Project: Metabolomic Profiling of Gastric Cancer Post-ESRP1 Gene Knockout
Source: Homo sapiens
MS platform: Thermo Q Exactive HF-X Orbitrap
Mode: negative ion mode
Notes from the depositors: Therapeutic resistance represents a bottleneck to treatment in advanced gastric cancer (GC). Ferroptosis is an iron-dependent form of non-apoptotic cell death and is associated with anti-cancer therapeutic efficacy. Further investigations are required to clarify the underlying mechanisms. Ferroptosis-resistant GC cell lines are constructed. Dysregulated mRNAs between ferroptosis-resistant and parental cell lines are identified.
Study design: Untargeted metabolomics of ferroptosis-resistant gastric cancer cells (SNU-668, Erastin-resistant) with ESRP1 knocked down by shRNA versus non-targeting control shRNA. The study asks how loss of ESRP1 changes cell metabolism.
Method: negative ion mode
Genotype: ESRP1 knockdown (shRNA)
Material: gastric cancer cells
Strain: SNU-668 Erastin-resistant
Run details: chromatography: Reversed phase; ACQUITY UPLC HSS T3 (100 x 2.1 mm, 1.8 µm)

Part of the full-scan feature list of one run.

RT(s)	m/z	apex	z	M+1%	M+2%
456	197.8162	4.0e5	-	-	-
456	219.8913	3.4e5	-	-	-
456	243.7548	4.2e5	-	-	-
457	136.8620	6.4e5	-	-	-
457	285.7682	3.1e5	-	-	-
457	186.8501	2.9e5	-	-	-
457	136.8907	2.4e6	-	-	-
457	168.9482	6.4e5	-	-	-
457	135.9199	3.8e5	-	-	-
457	155.9141	3.8e5	-	-	-
457	303.0961	3.4e5	-	-	-
457	269.8828	3.2e5	-	-	-
457	183.9345	3.1e5	-	-	-
457	371.8767	3.0e5	-	-	-
458	210.8508	4.3e5	-	-	-
458	376.9099	2.1e6	-	-	-
458	378.9071	1.4e6	-	-	-
458	197.7550	1.2e6	-	-	-
458	139.0061	6.8e5	-	-	-
458	482.8584	5.0e5	-	-	-
458	138.8908	3.4e5	-	-	-
459	169.8332	9.2e5	-	-	-
459	197.8181	6.9e5	-	-	-
459	152.8712	6.4e5	-	-	-
459	199.8152	4.1e5	-	-	-
459	150.8859	5.2e5	-	-	-
459	403.9288	4.5e5	-	-	-
459	380.9049	4.1e5	-	-	-
459	132.9224	3.9e5	-	-	-
459	394.9007	3.2e5	-	-	-
459	155.9462	3.2e5	-	-	-
460	379.9083	5.3e5	-	-	-
460	314.8540	3.4e5	-	-	-
460	480.8611	3.3e5	-	-	-
460	158.9816	3.1e5	-	-	-
460	221.0815	4.5e5	-	-	-
460	387.9401	3.2e5	-	-	-
461	150.9530	4.3e5	-	-	-
461	171.8306	4.3e5	-	-	-
462	197.7966	6.9e5	-	-	-
462	195.7995	5.4e5	-	-	-
462	170.8465	5.3e5	-	-	-
462	388.9365	4.7e5	-	-	-
462	199.7934	3.5e5	-	-	-
462	197.8606	1.1e6	-	-	-
462	199.8587	5.3e5	-	-	-
463	148.9834	2.8e5	-	-	-
464	163.8965	1.1e6	-	-	-
464	195.7587	9.9e5	-	-	-
464	197.7965	6.5e5	-	-	-
464	195.7999	4.7e5	-	-	-
467	148.9162	2.9e5	-	-	-
467	165.8937	4.5e5	-	-	-
468	130.0863	1.7e6	-	-	-
469	112.9845	2.5e6	-	-	-
470	102.9557	2.1e6	-	-	-
470	173.9254	2.9e5	-	-	-
471	130.0863	1.6e6	1	9	-
471	178.9770	8.9e5	-	-	-
471	197.8181	6.6e5	-	-	-
471	199.8150	3.4e5	-	-	-
473	89.0394	2.9e5	-	-	-
476	197.8177	4.9e5	-	-	-
477	195.7998	4.3e5	-	-	-
